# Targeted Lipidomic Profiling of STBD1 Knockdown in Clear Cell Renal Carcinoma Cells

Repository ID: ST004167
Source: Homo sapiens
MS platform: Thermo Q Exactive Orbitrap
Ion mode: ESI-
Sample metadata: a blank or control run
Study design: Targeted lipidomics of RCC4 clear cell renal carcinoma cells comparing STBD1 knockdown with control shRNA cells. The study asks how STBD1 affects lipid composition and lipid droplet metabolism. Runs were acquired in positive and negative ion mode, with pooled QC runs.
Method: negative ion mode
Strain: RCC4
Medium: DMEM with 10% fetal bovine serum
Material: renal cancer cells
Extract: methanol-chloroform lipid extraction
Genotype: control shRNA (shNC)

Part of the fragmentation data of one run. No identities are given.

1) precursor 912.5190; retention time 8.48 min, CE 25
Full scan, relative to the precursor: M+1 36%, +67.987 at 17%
```text
698.8798 Th / 3
568.8156 Th / 4
418.7594 Th / 3
180.9728 Th / 6
174.9557 Th / 6
112.9844 Th / 100
```

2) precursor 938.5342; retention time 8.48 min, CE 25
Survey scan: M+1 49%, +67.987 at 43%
```text
180.9722 Th / 5
122.7245 Th / 5
112.9844 Th / 100
102.9553 Th / 5
102.2449 Th / 4
97.4809 Th / 6
97.4757 Th / 5
87.5372 Th / 4
```

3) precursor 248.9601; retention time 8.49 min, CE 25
```text
112.9844 Th / 100
```

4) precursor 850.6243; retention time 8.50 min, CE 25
```text
766.2855 Th / 8
654.0617 Th / 8
577.6538 Th / 19
577.5711 Th / 11
520.2396 Th / 14
112.9844 Th / 100
```

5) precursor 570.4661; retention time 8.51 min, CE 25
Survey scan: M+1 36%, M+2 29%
```text
332.2415 Th / 100
298.0008 Th / 93
267.1649 Th / 91
196.1215 Th / 83
173.9925 Th / 80
```

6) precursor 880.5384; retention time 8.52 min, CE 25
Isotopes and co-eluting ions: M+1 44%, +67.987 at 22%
```text
792.2112 Th / 2
664.9482 Th / 2
587.0568 Th / 2
282.2528 Th / 3
281.2471 Th / 3
259.1175 Th / 2
229.0349 Th / 2
180.9723 Th / 9
174.9550 Th / 4
112.9844 Th / 100
80.9375 Th / 2
```

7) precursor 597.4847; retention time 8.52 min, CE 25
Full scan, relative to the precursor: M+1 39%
```text
556.6344 Th / 30
156.1435 Th / 30
129.8363 Th / 26
128.6992 Th / 32
115.7837 Th / 29
97.4804 Th / 100
97.4736 Th / 54
```

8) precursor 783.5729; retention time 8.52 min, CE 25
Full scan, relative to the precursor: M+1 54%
```text
723.6224 Th / 100
722.6216 Th / 5
698.5593 Th / 13
577.6537 Th / 8
577.5737 Th / 6
536.5049 Th / 16
274.2758 Th / 7
168.0427 Th / 12
101.0226 Th / 10
89.0223 Th / 6
88.9477 Th / 4
84.0078 Th / 27
83.0227 Th / 13
```

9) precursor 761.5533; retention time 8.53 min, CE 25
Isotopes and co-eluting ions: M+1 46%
```text
715.4496 Th / 24
701.5582 Th / 36
674.4816 Th / 100
420.2633 Th / 34
391.2263 Th / 31
283.2647 Th / 33
256.2360 Th / 27
255.2323 Th / 42
152.9951 Th / 64
127.9998 Th / 23
78.0578 Th / 23
```

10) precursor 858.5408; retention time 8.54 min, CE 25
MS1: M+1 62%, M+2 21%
```text
813.0723 Th / 1
701.5994 Th / 2
556.9625 Th / 1
546.2819 Th / 2
464.8383 Th / 1
421.7433 Th / 1
413.4615 Th / 1
283.2630 Th / 2
158.9746 Th / 99
152.9948 Th / 2
116.9267 Th / 2
115.9195 Th / 100
100.9323 Th / 34
99.9243 Th / 2
89.9916 Th / 1
```

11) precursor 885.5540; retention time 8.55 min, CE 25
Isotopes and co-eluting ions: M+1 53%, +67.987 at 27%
```text
885.5448 Th / 5
689.5641 Th / 9
581.5450 Th / 4
394.3677 Th / 3
287.3387 Th / 3
180.9725 Th / 10
112.9844 Th / 100
97.1295 Th / 2
```

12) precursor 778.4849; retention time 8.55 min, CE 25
```text
718.5323 Th / 44
409.2132 Th / 4
362.9086 Th / 4
357.4118 Th / 4
301.2127 Th / 4
282.2523 Th / 8
256.2359 Th / 18
255.2286 Th / 20
254.2203 Th / 38
253.2174 Th / 40
227.1990 Th / 6
191.9940 Th / 4
78.9174 Th / 100
```

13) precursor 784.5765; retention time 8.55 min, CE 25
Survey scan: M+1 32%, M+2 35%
```text
778.3607 Th / 21
724.6231 Th / 100
701.1182 Th / 21
644.5784 Th / 18
577.6801 Th / 30
274.2756 Th / 23
84.0070 Th / 42
```

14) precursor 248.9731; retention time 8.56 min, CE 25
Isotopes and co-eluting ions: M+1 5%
```text
248.9731 Th / 100
112.9842 Th / 1
```

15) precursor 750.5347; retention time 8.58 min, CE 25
```text
690.5652 Th / 100
689.5591 Th / 5
577.6036 Th / 1
284.2675 Th / 1
283.2649 Th / 2
256.2357 Th / 1
255.2331 Th / 9
227.2015 Th / 6
169.0455 Th / 2
168.0423 Th / 17
78.9577 Th / 4
```

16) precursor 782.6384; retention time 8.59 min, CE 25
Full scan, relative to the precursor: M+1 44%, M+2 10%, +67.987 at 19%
```text
722.6176 Th / 100
424.8279 Th / 2
339.1803 Th / 3
333.3223 Th / 2
252.0613 Th / 2
235.7435 Th / 2
168.0420 Th / 14
78.9570 Th / 6
```

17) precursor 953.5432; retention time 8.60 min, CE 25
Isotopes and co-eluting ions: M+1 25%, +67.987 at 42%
```text
762.6987 Th / 6
373.1174 Th / 5
330.9142 Th / 5
248.9607 Th / 11
230.7675 Th / 5
221.7638 Th / 5
166.9830 Th / 5
112.9844 Th / 100
```

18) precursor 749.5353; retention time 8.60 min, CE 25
```text
749.5280 Th / 2
689.5604 Th / 100
283.2643 Th / 4
255.2326 Th / 4
168.0424 Th / 18
78.9576 Th / 5
```

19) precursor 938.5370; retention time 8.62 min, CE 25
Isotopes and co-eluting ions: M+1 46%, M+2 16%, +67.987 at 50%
```text
588.7110 Th / 2
227.7421 Th / 2
180.9727 Th / 6
122.0884 Th / 2
112.9844 Th / 100
```

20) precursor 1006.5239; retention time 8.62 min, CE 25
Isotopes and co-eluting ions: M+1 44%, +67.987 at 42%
```text
415.4409 Th / 5
336.3174 Th / 4
325.3483 Th / 4
275.2804 Th / 4
248.9609 Th / 5
180.9728 Th / 7
122.0510 Th / 3
114.9914 Th / 3
112.9844 Th / 100
```

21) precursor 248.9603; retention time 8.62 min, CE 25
```text
112.9843 Th / 100
```

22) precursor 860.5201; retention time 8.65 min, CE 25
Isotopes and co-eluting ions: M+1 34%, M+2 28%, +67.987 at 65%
```text
727.2825 Th / 12
531.9316 Th / 13
444.3288 Th / 14
415.3356 Th / 11
327.2322 Th / 26
217.7713 Th / 12
154.8248 Th / 11
116.9949 Th / 10
102.9556 Th / 100
```

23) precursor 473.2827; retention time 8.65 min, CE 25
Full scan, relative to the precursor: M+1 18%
```text
473.2822 Th / 100
363.1594 Th / 5
298.7918 Th / 5
210.0689 Th / 5
176.1572 Th / 5
144.0000 Th / 5
96.0744 Th / 6
```

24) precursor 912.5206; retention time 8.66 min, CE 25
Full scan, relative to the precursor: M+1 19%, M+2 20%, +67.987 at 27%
```text
771.4587 Th / 11
611.6880 Th / 10
554.9340 Th / 11
509.6770 Th / 12
283.2673 Th / 12
112.9844 Th / 100
```

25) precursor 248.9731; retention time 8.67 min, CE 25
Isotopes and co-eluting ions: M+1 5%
```text
248.9732 Th / 100
112.9845 Th / 1
```

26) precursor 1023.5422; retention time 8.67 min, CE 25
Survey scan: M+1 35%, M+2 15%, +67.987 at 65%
```text
887.5661 Th / 100
581.3096 Th / 15
419.2586 Th / 14
305.2491 Th / 23
283.2639 Th / 20
241.0136 Th / 10
129.9746 Th / 15
112.9845 Th / 14
107.9844 Th / 8
102.9552 Th / 28
78.8763 Th / 8
```

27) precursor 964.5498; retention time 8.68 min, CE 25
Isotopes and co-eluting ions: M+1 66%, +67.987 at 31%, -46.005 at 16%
```text
811.5712 Th / 6
735.2897 Th / 6
617.3349 Th / 5
284.9887 Th / 6
194.0222 Th / 6
112.9844 Th / 100
```

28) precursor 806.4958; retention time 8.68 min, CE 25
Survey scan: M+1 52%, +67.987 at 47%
```text
738.5023 Th / 43
519.8090 Th / 7
463.3014 Th / 7
338.3415 Th / 7
303.2337 Th / 100
267.9837 Th / 7
261.7290 Th / 7
255.2329 Th / 45
```

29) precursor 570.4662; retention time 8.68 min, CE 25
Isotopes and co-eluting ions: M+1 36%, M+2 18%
```text
506.7269 Th / 94
505.9700 Th / 100
381.4560 Th / 91
108.8721 Th / 85
```

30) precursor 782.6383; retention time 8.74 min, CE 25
```text
722.6169 Th / 77
714.5079 Th / 40
650.8053 Th / 4
556.0409 Th / 4
478.2937 Th / 5
377.9271 Th / 4
281.2485 Th / 71
274.2467 Th / 4
253.2175 Th / 100
200.2544 Th / 3
168.0425 Th / 12
146.8448 Th / 4
78.9571 Th / 3
```

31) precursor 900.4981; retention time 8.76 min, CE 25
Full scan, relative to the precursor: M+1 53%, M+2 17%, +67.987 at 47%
```text
832.5156 Th / 7
764.5226 Th / 66
689.6151 Th / 8
669.1683 Th / 7
540.9301 Th / 6
521.4505 Th / 6
478.2948 Th / 8
329.2497 Th / 8
303.2333 Th / 100
281.2481 Th / 38
259.2428 Th / 9
179.7906 Th / 5
121.0522 Th / 6
112.9840 Th / 20
```

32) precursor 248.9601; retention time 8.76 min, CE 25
```text
112.9843 Th / 100
```

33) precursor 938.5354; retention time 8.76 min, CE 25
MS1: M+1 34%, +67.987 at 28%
```text
929.6152 Th / 6
756.8340 Th / 6
625.8432 Th / 6
621.0942 Th / 7
496.1902 Th / 7
162.1579 Th / 5
144.9156 Th / 6
112.9843 Th / 100
```

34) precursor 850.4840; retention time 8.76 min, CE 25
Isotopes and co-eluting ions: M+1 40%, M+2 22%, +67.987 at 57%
```text
782.4885 Th / 14
714.5122 Th / 72
281.2495 Th / 70
253.2171 Th / 100
112.9841 Th / 35
92.9263 Th / 19
77.0020 Th / 11
```

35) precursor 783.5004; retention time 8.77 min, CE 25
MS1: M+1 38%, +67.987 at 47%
```text
723.6204 Th / 100
715.5141 Th / 40
577.5527 Th / 55
282.2515 Th / 30
281.2479 Th / 35
254.2209 Th / 49
253.2169 Th / 49
168.0423 Th / 19
```

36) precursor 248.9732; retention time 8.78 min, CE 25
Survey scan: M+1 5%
```text
248.9732 Th / 100
112.9843 Th / 1
```

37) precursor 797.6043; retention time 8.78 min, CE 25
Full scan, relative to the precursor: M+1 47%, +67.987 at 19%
```text
737.5834 Th / 33
466.2948 Th / 6
448.2854 Th / 1
288.2927 Th / 100
287.2869 Th / 1
241.2172 Th / 42
168.0427 Th / 2
81.9553 Th / 2
```

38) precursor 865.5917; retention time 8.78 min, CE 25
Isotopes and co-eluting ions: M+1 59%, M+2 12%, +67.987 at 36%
```text
302.7338 Th / 2
239.2430 Th / 2
165.0844 Th / 2
112.9844 Th / 100
```

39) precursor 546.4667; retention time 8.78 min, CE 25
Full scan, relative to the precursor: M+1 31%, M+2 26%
```text
392.4312 Th / 100
358.0152 Th / 77
321.6850 Th / 80
241.0113 Th / 75
120.9915 Th / 69
```

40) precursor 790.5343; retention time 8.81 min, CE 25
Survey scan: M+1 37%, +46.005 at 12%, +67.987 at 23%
```text
790.5380 Th / 23
738.5854 Th / 7
730.5364 Th / 24
480.5612 Th / 3
478.2955 Th / 8
329.2891 Th / 3
329.2490 Th / 100
295.2638 Th / 3
289.2965 Th / 8
288.2917 Th / 15
285.2588 Th / 7
281.2797 Th / 4
281.2487 Th / 84
267.2330 Th / 8
255.2337 Th / 8
253.2170 Th / 7
241.2175 Th / 37
227.2012 Th / 11
214.0953 Th / 3
196.0385 Th / 4
140.0110 Th / 6
80.0240 Th / 2
77.9405 Th / 2
```
